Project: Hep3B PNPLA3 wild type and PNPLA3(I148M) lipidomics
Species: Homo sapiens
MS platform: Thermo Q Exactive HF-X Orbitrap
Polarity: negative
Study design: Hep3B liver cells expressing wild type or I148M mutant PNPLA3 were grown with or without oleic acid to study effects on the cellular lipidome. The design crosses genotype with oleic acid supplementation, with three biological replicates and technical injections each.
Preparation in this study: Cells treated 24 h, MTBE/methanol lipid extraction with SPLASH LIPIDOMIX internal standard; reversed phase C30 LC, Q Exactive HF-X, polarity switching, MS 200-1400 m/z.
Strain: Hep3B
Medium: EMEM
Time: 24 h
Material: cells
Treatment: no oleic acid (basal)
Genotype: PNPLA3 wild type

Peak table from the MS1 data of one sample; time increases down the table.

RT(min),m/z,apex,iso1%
25.01,845.598,7.0e4,-
25.01,201.940,4.3e4,-
25.01,640.912,4.2e4,-
25.03,236.930,3.1e5,-
25.03,656.886,2.9e5,12
25.03,204.940,2.4e5,-
25.03,234.929,1.9e5,-
25.03,230.931,1.8e5,-
25.03,724.873,1.8e5,-
25.03,238.932,1.7e5,-
25.03,206.942,9.8e4,-
25.03,371.901,9.4e4,-
25.03,792.861,9.0e4,-
25.03,860.847,6.9e4,-
25.03,876.822,5.7e4,-
25.03,229.090,4.2e4,-
25.04,400.909,3.4e5,-
25.04,536.884,2.7e5,-
25.04,468.897,2.6e5,-
25.04,514.893,2.4e5,-
25.04,604.872,2.1e5,-
25.04,582.880,1.7e5,-
25.04,498.916,1.6e5,20
25.04,367.907,1.5e5,17
25.04,672.860,1.3e5,-
25.04,566.903,1.1e5,21
25.04,650.867,1.1e5,28
25.04,740.847,1.0e5,-
25.04,718.856,8.9e4,-
25.04,439.888,8.2e4,-
25.04,435.894,8.0e4,-
25.04,303.914,7.8e4,-
25.04,404.929,6.9e4,-
25.04,808.834,5.9e4,-
25.04,786.844,5.5e4,-
25.04,688.834,5.5e4,-
25.04,702.879,5.3e4,-
25.04,620.846,5.3e4,-
25.04,666.842,5.2e4,-
25.04,734.830,4.7e4,-
